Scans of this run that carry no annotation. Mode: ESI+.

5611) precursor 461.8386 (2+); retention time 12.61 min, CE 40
77.0014:47 89.0598:100 93.7452:53 117.0910:51 133.2887:46 193.8749:61 229.8262:51 437.1708:62 443.5702:59 494.8300:68

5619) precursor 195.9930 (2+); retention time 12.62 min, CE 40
51.9403:73 67.9347:14 68.9427:24 72.9370:63 83.9299:12 85.9454:26 90.9478:21 102.9479:66 103.9561:12 113.9639:24 118.8297:13 125.9643:87 126.9725:22 131.9503:17 131.9741:49 134.4542:14 142.9666:13 143.9748:54 144.9826:27 149.9612:32 153.9590:28 155.9745:100 167.9718:25 172.9778:22 178.9911:60 289.1762:14 300.0904:13 302.3472:12

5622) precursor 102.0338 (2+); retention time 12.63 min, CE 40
56.9651:27 59.0607:18 60.0448:100 61.0398:12 61.0480:4 67.5101:11 76.5150:14 79.0179:8 88.0232:9

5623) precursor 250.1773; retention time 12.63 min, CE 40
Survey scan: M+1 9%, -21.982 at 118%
98.0258:18 193.2362:19 217.8132:19 250.1780:100

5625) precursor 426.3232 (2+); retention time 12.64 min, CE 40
86.0961:15 89.0595:100 92.0944:16 101.0586:16 101.0956:21 103.0755:64 110.5795:15 147.1012:14 159.3261:15 230.9804:15 343.1983:21

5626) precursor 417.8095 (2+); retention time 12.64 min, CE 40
59.0494:100 73.7144:10 89.0596:20 97.3835:10 101.5410:9 103.0751:12 157.9223:12 170.1805:10 227.2747:12 315.7626:11 336.0344:11 348.3217:11 625.7144:12

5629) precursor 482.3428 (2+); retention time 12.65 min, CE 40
73.0923:13 89.0597:100 92.0833:30 102.9257:14 103.0755:15 130.3721:12 147.1018:13 147.9422:13 193.4819:14 199.4495:15 450.2239:16 748.8984:16

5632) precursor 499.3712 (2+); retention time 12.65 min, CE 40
72.2401:4 85.7934:3 87.0438:6 87.0805:7 89.0596:100 101.0599:6 101.0958:22 103.0755:35 115.1116:4 117.0911:5 127.6396:3 131.1063:5 133.0856:14 145.1226:14 147.1018:14 149.3311:4 159.1381:21 191.1275:5 203.1639:7 290.7428:4

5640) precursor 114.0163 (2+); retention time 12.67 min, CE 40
59.5214:9 62.0238:4 68.5265:10 71.0291:100 71.5296:6 74.0599:7 80.0344:63 80.5349:5 82.5372:20 90.0006:7 91.0009:8 91.5425:6 99.0061:12 100.0058:8 100.0243:4 119.9567:3 121.9574:2 121.9661:5

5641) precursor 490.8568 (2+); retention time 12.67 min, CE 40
77.9940:13 89.0597:100 101.0965:15 103.0755:53 159.1383:23 248.8194:14 403.3929:15 537.0574:13 746.5889:15 870.2505:15

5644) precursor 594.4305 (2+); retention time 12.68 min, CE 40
86.9205:4 87.0441:8 87.0803:8 89.0596:100 90.0629:4 93.2342:4 101.0596:8 101.0961:9 103.0756:28 113.2723:4 129.0913:5 133.0860:25 133.1177:4 138.2930:4 142.8758:3 145.1219:6 147.1018:17 159.1376:20 177.1128:7 191.1275:7 217.1809:4 253.6179:4 257.6862:4 399.8326:4 404.8453:5 963.7687:5 1074.1361:5

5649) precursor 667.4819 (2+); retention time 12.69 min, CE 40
92.7994:21 101.0962:37 103.0753:52 104.0876:21 114.5851:20 133.0855:100 133.4948:20 134.2161:20 145.1227:43 147.1019:32 159.1377:27 161.1179:22 177.1116:34 529.6070:24 652.0493:23 820.0094:24 828.7015:23 962.5952:22 1228.3347:30

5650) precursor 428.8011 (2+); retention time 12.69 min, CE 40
82.0895:68 89.0595:71 101.5604:73 128.6453:70 144.2939:62 150.5827:70 173.9762:67 186.3824:65 186.4036:64 207.7148:63 230.2782:77 418.3629:75 478.3303:73 667.4218:100

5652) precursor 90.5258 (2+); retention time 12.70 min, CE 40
67.5365:86 88.8820:85 101.1356:85 107.2249:79 118.4399:100 164.2304:84

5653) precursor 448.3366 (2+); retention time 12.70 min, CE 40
64.2914:56 78.0152:62 80.9242:67 87.1770:60 89.0598:100 99.8041:58 103.0751:81 103.2013:58 108.9785:69 144.4715:58 372.7701:64 739.0859:66

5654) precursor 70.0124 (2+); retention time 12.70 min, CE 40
93.1360:100

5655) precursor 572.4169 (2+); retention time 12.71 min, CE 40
83.0857:7 86.0964:7 87.0441:18 87.0762:4 87.7173:4 89.0595:100 101.0603:7 101.0958:16 103.0755:29 129.0912:4 133.0862:23 145.1220:8 147.1018:7 157.0726:4 159.1375:20 161.1170:4 177.1107:4 184.0734:24 191.1276:6 203.1637:8 205.1424:5 205.3078:4 244.5426:4 962.7936:4

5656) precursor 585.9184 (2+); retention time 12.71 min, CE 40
84.0553:12 85.0650:14 89.0596:100 94.1460:13 100.8645:13 103.0748:14 108.7563:12 111.0019:11 133.0855:20 138.4166:14 147.1018:17 159.1385:21 173.5329:12 180.6756:14 191.8490:13 243.5980:11 272.9631:13 282.4441:19 317.6921:14 393.4293:12 400.8001:13 517.3488:13 740.0937:15

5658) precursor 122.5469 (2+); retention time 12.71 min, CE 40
56.9650:77 58.5048:8 67.5099:35 70.0126:7 76.5152:37 79.0179:77 79.5197:3 85.5206:5 88.0231:100 88.5249:4 90.5258:8 97.0285:10 99.5309:10

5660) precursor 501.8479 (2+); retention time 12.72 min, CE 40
87.0341:46 89.0595:100 92.0829:99 103.0756:83 105.7887:38 116.6651:44 123.5648:43 169.4834:41 374.9387:44 388.7091:45 451.3665:43 645.7072:45 667.4174:86 711.4531:74 769.4971:62 836.5180:49 871.5524:58

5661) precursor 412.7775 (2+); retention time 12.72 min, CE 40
65.1985:11 71.0731:10 80.1826:9 86.0965:79 92.9437:10 101.2917:11 104.3763:14 198.9681:12 218.1998:12 226.3791:12 319.1960:20 337.2031:100 506.3600:47 604.0828:13

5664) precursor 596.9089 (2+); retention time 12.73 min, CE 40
89.0598:100 103.0756:62 105.6984:47 133.0846:42 253.0686:46 253.9374:45 277.8451:53 514.5371:46 736.3358:60 758.6131:52 1062.6892:90

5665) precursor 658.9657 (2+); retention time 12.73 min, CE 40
103.0752:100 103.1918:67 133.0861:88 274.1425:63 312.3309:73 372.6996:67 407.2647:64

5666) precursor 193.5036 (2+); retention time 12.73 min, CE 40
51.4419:10 52.4610:11 52.7810:11 57.4033:9 58.0655:12 80.5694:10 86.5085:9 88.3121:10 92.0836:25 97.1189:12 102.9478:71 103.2922:10 120.9591:15 121.7959:13 122.3163:10 125.9642:48 135.0439:81 143.9742:21 155.9741:100 178.9903:21 211.0233:11 339.1354:13 385.3115:11

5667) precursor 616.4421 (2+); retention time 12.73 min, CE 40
87.0437:10 87.0522:8 89.0595:100 99.7493:8 101.0595:14 103.0750:15 103.4932:8 127.2056:9 130.1632:10 133.0860:21 134.1739:9 147.1020:10 156.7912:9 158.1690:8 206.1421:9 358.6025:10 610.2695:10 872.3463:10

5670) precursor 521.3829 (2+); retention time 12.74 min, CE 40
86.0180:11 86.0963:25 86.2622:11 86.4101:11 89.0597:73 103.0752:42 124.9993:22 150.9964:12 184.0734:100 265.7158:10 270.7852:12 310.2215:11 406.4989:12 512.0865:13 680.4092:11 795.6263:14 998.7927:14

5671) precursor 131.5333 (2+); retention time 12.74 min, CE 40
57.9352:3 78.9988:4 87.0039:8 88.0042:66 88.5063:2 89.0020:17 97.0095:100 97.5115:5 98.0072:27 99.5120:22 100.5099:6 106.0146:12 107.0123:4 108.5174:11 109.5154:3 111.0201:2 115.9637:21 116.9719:9 117.9593:5 133.9743:16 135.9697:4 138.9796:4

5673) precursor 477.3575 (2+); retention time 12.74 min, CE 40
70.9255:9 73.0283:10 73.3931:8 76.1126:8 87.0441:12 87.0803:10 89.0596:100 97.9419:8 101.0961:16 103.0752:56 133.0855:18 145.1233:9 147.1011:18 159.1382:40 203.1635:14 220.9819:10 241.7088:9 308.1492:8 354.2372:10 474.7063:11 596.3726:13 809.6749:12

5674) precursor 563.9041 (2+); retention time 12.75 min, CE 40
89.0595:100 90.5460:7 95.2817:7 103.0755:27 106.0680:8 133.0865:11 147.1020:9 148.3902:7 177.1130:9 203.1646:11 249.1675:8

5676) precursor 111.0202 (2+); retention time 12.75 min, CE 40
50.4038:5 63.4813:5 76.5154:6 87.0040:87 87.5057:8 88.0041:93 88.5029:9 89.0021:8 90.8047:4 92.0763:12 96.0091:19 97.0096:100 97.5117:5 98.0072:11 106.0146:26 108.4835:5 113.9634:32 115.9637:33 116.9722:9 117.9595:6 122.7202:4 131.9740:8 133.9746:20 158.6832:5 163.0586:4

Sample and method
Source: Canis lupus familiaris
Mass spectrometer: Thermo Q Exactive Orbitrap
Sample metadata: material: serum; chromatography: Reversed phase; ACE Excel 2 C18-PFP (100 x 2.1mm, 2um)
Study: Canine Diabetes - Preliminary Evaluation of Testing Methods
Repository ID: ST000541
